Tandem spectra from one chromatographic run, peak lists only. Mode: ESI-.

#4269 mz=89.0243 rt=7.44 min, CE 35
55.9685 | 18%
57.1642 | 17%
65.4503 | 17%
74.9480 | 18%
89.0241 | 100%

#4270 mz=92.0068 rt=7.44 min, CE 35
50.2911 | 100%
52.6127 | 93%
61.8623 | 91%
84.9045 | 96%
89.1767 | 93%

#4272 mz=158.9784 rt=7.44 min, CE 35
63.9676 | 9%
63.9717 | 8%
68.9953 | 18%
86.9935 | 20%
102.9884 | 100%
129.9689 | 9%
130.9832 | 59%

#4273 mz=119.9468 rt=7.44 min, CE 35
54.4584 | 7%
56.4499 | 5%
58.4908 | 6%
61.9881 | 100%
62.6221 | 6%
66.6754 | 6%
70.1273 | 6%
74.0335 | 6%
79.3876 | 6%
91.9964 | 6%

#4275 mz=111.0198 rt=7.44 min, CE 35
52.8507 | 55%
62.1616 | 49%
69.7433 | 64%
78.1186 | 51%
79.9569 | 72%
95.9432 | 47%
99.5453 | 51%
111.0195 | 100%

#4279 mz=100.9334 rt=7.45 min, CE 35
51.0926 | 88%
51.8584 | 82%
55.3287 | 77%
62.6838 | 97%
66.1322 | 100%
77.9872 | 95%
80.5163 | 92%

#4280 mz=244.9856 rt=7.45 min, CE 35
61.9880 | 33%
98.9918 | 14%
161.0100 | 16%
180.9892 | 100%

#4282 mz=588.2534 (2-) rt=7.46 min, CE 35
58.9262 | 28%
66.6247 | 26%
71.2126 | 25%
72.1179 | 30%
78.9456 | 25%
108.8597 | 24%
109.7451 | 29%
112.9851 | 100%
117.3173 | 24%
146.9654 | 40%
158.2668 | 30%
164.3643 | 25%
173.5553 | 50%
180.9731 | 24%
187.7333 | 25%
213.6506 | 32%
233.9377 | 25%
239.4186 | 29%
309.2065 | 30%
311.4888 | 28%
316.9483 | 31%
354.2154 | 31%
533.1985 | 28%
840.8578 | 29%
946.1484 | 32%

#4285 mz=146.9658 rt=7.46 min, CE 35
61.9881 | 100%

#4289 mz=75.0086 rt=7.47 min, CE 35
57.7369 | 23%
59.5043 | 23%
60.6956 | 23%
72.3630 | 21%
75.0083 | 100%

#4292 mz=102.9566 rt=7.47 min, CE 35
51.8571 | 100%
55.4837 | 81%
57.2957 | 89%
58.1725 | 84%
61.2915 | 87%
63.1097 | 77%
66.2563 | 83%
66.7701 | 82%
70.8783 | 74%
84.6627 | 92%
89.3400 | 82%
97.9515 | 91%

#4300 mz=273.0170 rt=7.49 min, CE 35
53.9045 | 42%
61.9880 | 86%
128.9948 | 59%
141.9560 | 49%
149.9870 | 69%
150.0014 | 67%
150.0086 | 52%
150.0153 | 64%
169.0076 | 100%

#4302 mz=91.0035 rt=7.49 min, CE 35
58.5674 | 69%
63.2585 | 66%
63.2918 | 100%
69.3552 | 70%
69.3693 | 72%
75.6263 | 68%
88.7924 | 72%

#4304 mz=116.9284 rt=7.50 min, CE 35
73.0293 | 29%
99.9255 | 100%
114.8412 | 6%
116.9282 | 78%

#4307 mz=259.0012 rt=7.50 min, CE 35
51.0297 | 11%
59.9955 | 12%
61.9879 | 50%
68.9165 | 12%
102.9484 | 78%
146.9382 | 64%
154.9922 | 100%
174.9982 | 67%
200.0427 | 14%
221.8428 | 20%
223.8960 | 13%
233.2717 | 13%

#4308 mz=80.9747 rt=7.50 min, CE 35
53.6156 | 93%
54.5314 | 91%
54.8259 | 76%
57.0348 | 83%
67.4222 | 100%
69.1952 | 82%
73.9551 | 91%
77.6152 | 88%

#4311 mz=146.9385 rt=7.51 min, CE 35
61.9881 | 100%

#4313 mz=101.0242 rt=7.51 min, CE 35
59.5059 | 89%
60.2575 | 88%
61.3221 | 100%

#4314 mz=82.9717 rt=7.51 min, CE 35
52.0849 | 98%
56.3800 | 94%
56.8760 | 99%
63.2515 | 100%

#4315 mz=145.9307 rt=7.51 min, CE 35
61.9879 | 100%
80.9849 | 32%
83.0498 | 36%
138.1766 | 27%

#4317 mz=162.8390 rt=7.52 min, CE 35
56.8959 | 41%
61.9880 | 100%
80.0183 | 48%
81.8685 | 44%
149.9998 | 80%
150.0065 | 62%
162.8389 | 74%

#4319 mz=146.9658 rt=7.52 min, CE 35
61.9881 | 100%

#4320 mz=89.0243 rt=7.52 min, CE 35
52.7717 | 12%
55.7870 | 13%
69.0679 | 13%
69.7112 | 12%
81.7199 | 11%
89.0241 | 100%

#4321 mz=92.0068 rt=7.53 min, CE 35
51.3908 | 81%
56.8848 | 87%
60.9309 | 100%
67.9262 | 99%
73.3816 | 85%
84.8484 | 76%
87.6495 | 81%

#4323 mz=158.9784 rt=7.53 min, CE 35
62.8964 | 8%
68.9954 | 17%
83.1177 | 8%
102.9884 | 100%
130.9834 | 60%

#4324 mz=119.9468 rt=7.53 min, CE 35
50.2988 | 5%
50.5574 | 5%
53.9427 | 6%
61.9881 | 100%
73.2706 | 5%
75.0526 | 5%
108.7434 | 5%
114.2348 | 5%
117.3093 | 7%

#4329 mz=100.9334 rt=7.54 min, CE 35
54.0152 | 82%
60.4740 | 96%
66.6901 | 84%
82.2475 | 96%
83.8035 | 87%
89.8407 | 92%
92.9173 | 100%
94.5819 | 78%

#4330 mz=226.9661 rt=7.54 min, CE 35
69.0038 | 13%
74.9977 | 13%
86.9934 | 19%
90.0998 | 15%
92.9955 | 69%
102.9882 | 54%
130.9834 | 100%
142.9924 | 98%
158.9781 | 42%
162.9984 | 41%

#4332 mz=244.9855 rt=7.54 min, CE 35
61.9879 | 16%
68.9952 | 12%
100.8784 | 8%
109.0122 | 9%
117.1597 | 9%
147.8197 | 10%
173.1160 | 10%
180.9892 | 100%

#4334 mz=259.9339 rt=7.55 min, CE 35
59.9188 | 13%
61.9881 | 100%
86.1035 | 13%
103.9293 | 12%
109.8675 | 14%
149.9856 | 21%
149.9999 | 18%
154.9923 | 20%
191.9460 | 28%

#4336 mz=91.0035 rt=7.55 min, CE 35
50.5316 | 100%
58.1765 | 93%
61.3456 | 96%
64.9983 | 90%
80.4646 | 93%
89.1175 | 89%

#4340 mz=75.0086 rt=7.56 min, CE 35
53.6215 | 17%
58.0968 | 20%
60.5290 | 16%
66.0587 | 17%
67.4424 | 17%
71.0263 | 18%
71.4169 | 17%
75.0084 | 100%

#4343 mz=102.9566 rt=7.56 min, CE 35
63.6249 | 94%
65.4872 | 100%

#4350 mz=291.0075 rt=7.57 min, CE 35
61.9879 | 31%
62.0301 | 12%
65.9585 | 11%
74.0490 | 13%
85.9388 | 11%
116.9955 | 30%
140.9946 | 12%
166.9924 | 35%
186.9984 | 100%
207.0046 | 32%

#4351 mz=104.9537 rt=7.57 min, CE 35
51.6317 | 90%
51.7590 | 100%
54.5235 | 93%
57.5170 | 88%
58.7567 | 88%
69.5347 | 91%
91.1318 | 82%
101.3778 | 95%

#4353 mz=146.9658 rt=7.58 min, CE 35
61.9881 | 100%

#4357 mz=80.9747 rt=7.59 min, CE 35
56.4384 | 86%
58.4667 | 89%
60.3353 | 100%
61.0337 | 81%
72.3227 | 99%
73.6108 | 89%
75.1731 | 97%
76.9230 | 92%
77.6545 | 92%

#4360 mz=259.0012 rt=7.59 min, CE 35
61.9879 | 35%
102.9484 | 89%
108.9513 | 13%
146.9382 | 74%
153.1795 | 12%
154.9921 | 100%
174.9984 | 63%
247.8139 | 14%

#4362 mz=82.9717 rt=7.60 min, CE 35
55.5999 | 100%
56.6052 | 89%
64.2453 | 96%
66.4878 | 96%
68.4696 | 97%

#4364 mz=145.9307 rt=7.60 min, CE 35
57.2356 | 27%
61.9879 | 100%
62.1514 | 25%
63.2268 | 25%
69.1779 | 24%
70.5251 | 23%
75.1119 | 26%
94.7318 | 27%
110.0030 | 27%
122.4753 | 33%

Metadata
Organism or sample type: Vibrio cholerae
Acquired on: Thermo Fusion Orbitrap
This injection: strain: N16961 background; method: rp neg; material: bacterial cells; sample source: Bacterial origin; factor: mutanat
Data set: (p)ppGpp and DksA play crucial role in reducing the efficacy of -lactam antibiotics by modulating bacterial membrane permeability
